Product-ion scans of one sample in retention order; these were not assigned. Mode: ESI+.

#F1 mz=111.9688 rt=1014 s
Ion m/z	Int.
89.0026	100
98.0078	91
70.9425	26
97.0101	14
88.9529	12
88.0048	10
107.0131	8
84.0813	5
79.9974	4
70.9586	4
77.0135	3
56.0503	3
106.9635	3
68.0502	2

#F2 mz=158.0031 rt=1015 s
Ion m/z	Int.
125.0028	100
97.0082	41
106.9924	29
55.9353	15
78.9977	13
146.9614	11
128.9509	9
153.9561	5
111.9688	5
135.9454	4
72.9379	4
70.9426	4
90.9483	4
129.9789	3

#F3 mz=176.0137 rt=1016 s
Ion m/z	Int.
125.0028	100
97.0082	32
106.9924	28
176.0135	21
146.9615	20
158.0030	19
128.9509	16
55.9353	14
153.9560	9
78.9977	9
135.9454	8
148.0184	5
125.9612	5
130.0654	5

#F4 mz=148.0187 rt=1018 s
Ion m/z	Int.
148.0188	100
97.0081	88
138.0341	88
130.0295	36
137.9662	27

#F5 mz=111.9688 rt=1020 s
Ion m/z	Int.
89.0026	100
98.0078	94
70.9426	29
97.0101	15
88.9529	14
88.0047	11
107.0130	7
84.0813	5
106.9630	4
68.0501	4
70.0658	4
79.9971	4
77.0133	3
84.0451	3

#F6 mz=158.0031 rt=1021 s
Ion m/z	Int.
125.0028	100
97.0081	41
106.9923	29
55.9352	14
78.9977	12
146.9614	11
128.9509	9
153.9559	7
111.9688	5
135.9454	5
72.9378	4
70.9425	4
129.9792	3
125.9611	3

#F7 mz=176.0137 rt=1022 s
Ion m/z	Int.
125.0028	100
97.0081	29
106.9924	29
176.0134	18
146.9613	18
128.9509	17
158.0030	17
55.9353	16
153.9559	10
135.9456	8
78.9977	6
88.9690	5
90.9482	5
125.9612	4

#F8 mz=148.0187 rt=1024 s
Ion m/z	Int.
148.0187	100
138.0344	86
97.0079	82
130.0291	53
105.0702	48
120.0550	34

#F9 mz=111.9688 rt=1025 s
Ion m/z	Int.
98.0077	100
89.0025	100
70.9425	31
88.9529	15
88.0047	14
97.0100	13
107.0130	9
84.0813	7
79.9974	6
68.0501	4
111.9687	4
56.0502	4
83.0862	4
84.0449	3

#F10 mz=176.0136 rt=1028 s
Ion m/z	Int.
125.0027	100
97.0081	31
106.9923	29
176.0133	19
146.9613	19
158.0029	17
128.9509	16
55.9352	14
135.9455	9
153.9559	9
78.9976	7
88.9689	5
130.0651	4
72.9379	4

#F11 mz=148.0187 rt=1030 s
Ion m/z	Int.
97.0080	100
138.0346	67
130.0292	47
92.0496	44
120.9656	38
56.0802	33

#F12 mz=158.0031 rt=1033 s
Ion m/z	Int.
125.0028	100
97.0081	39
106.9923	27
55.9352	15
78.9977	14
146.9614	9
128.9509	8
111.9687	6
153.9559	5
72.9379	4
70.9425	4
135.9453	4
129.9792	3
90.9483	3

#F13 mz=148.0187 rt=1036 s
Ion m/z	Int.
148.0186	100
97.0083	96
130.0290	78
114.0842	41

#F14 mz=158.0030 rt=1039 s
Ion m/z	Int.
125.0027	100
97.0081	40
106.9923	27
55.9352	14
78.9977	11
146.9613	10
128.9509	8
111.9686	6
153.9559	5
135.9454	4
72.9379	4
129.9790	4
70.9425	3
125.9610	3

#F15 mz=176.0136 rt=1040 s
Ion m/z	Int.
125.0027	100
106.9923	31
97.0081	30
158.0028	20
146.9613	20
176.0134	20
128.9509	17
55.9352	17
78.9977	10
153.9558	10
135.9455	8
125.9611	5
130.0650	4
72.9378	4

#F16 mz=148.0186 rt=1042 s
Ion m/z	Int.
148.0187	100
130.0291	79
138.0345	67
97.0080	54
120.0449	49
96.9512	39
130.0866	39
120.0809	37

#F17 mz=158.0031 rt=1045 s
Ion m/z	Int.
125.0028	100
97.0081	41
106.9924	27
55.9353	15
78.9977	14
146.9615	9
128.9509	9
153.9560	5
111.9688	5
135.9456	5
72.9379	4
90.9484	3
129.9792	3
70.9426	3

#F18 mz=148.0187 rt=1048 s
Ion m/z	Int.
97.0083	100
148.0191	95
120.0452	81
120.0240	46
130.0291	44
120.0815	39
120.0558	31
143.8942	28

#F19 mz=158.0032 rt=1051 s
Ion m/z	Int.
125.0028	100
97.0082	39
106.9924	27
55.9353	15
78.9977	11
146.9615	9
128.9510	8
153.9560	6
111.9687	5
135.9454	5
72.9379	3
70.9426	3
125.9613	3
129.9790	3

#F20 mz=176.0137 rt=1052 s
Ion m/z	Int.
125.0028	100
97.0082	30
106.9924	28
176.0135	19
158.0030	19
146.9614	16
128.9510	14
55.9353	12
135.9454	9
78.9977	8
153.9559	7
88.9689	4
130.0653	4
148.0184	4

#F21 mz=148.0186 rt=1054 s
Ion m/z	Int.
148.0187	100
97.0080	84
130.0292	55
120.0446	49
138.0341	47
130.0862	46
105.0704	44
92.9231	33
92.0501	33
51.9811	30
105.0809	29

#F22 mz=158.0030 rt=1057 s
Ion m/z	Int.
125.0027	100
97.0081	41
106.9923	26
55.9352	13
78.9977	12
146.9614	9
128.9509	8
153.9560	5
111.9687	4
135.9453	4
129.9791	3
70.9425	3
72.9379	3
90.9482	3

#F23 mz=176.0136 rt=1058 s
Ion m/z	Int.
125.0027	100
106.9923	29
97.0081	29
146.9613	20
158.0029	19
176.0133	18
128.9509	13
55.9352	13
153.9560	8
78.9976	8
135.9455	7
88.9690	5
125.9615	4
72.9380	4

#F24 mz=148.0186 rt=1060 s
Ion m/z	Int.
148.0187	100
130.0292	69
120.0448	66
97.0082	65
92.0499	48
130.0864	45
138.0343	38
80.0385	37

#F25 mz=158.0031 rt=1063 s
Ion m/z	Int.
125.0028	100
97.0081	39
106.9924	28
55.9353	13
78.9977	12
146.9613	9
128.9509	7
153.9559	5
111.9686	4
135.9454	4
72.9379	4
125.9612	3
70.9425	3
90.9482	3

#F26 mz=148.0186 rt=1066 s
Ion m/z	Int.
97.0083	100
120.0446	84
148.0193	66
131.1591	33
92.0498	29
138.0340	28
120.9657	26

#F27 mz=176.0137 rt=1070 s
Ion m/z	Int.
125.0027	100
97.0081	29
106.9923	27
158.0028	19
176.0134	19
146.9614	18
128.9509	13
55.9353	11
153.9558	9
78.9977	8
135.9454	6
130.0650	5
88.9689	3
72.9380	3

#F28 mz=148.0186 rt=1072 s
Ion m/z	Int.
97.0080	100
148.0185	90
130.0288	45
120.0563	40
120.0237	33
118.0482	33
128.9059	30
75.9841	28

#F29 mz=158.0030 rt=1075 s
Ion m/z	Int.
125.0028	100
97.0081	39
106.9923	26
55.9352	12
78.9977	12
146.9613	8
128.9509	7
153.9559	5
111.9687	4
135.9454	4
72.9379	3
125.9613	2
129.9790	2
90.9482	2

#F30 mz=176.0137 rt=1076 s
Ion m/z	Int.
125.0028	100
97.0081	32
106.9924	32
176.0136	21
158.0029	21
146.9614	20
128.9509	16
55.9352	14
153.9561	9
135.9456	8
78.9977	8
88.9690	4
130.0651	4
125.9612	3

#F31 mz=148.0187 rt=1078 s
Ion m/z	Int.
97.0081	100
148.0185	95
92.0501	58
120.0450	45
120.0808	40
122.9921	37
82.8759	37

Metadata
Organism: Homo sapiens
Study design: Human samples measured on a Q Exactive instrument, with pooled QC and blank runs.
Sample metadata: method: Q Exactive
Study: data grenoble-08-06-2020-blabla
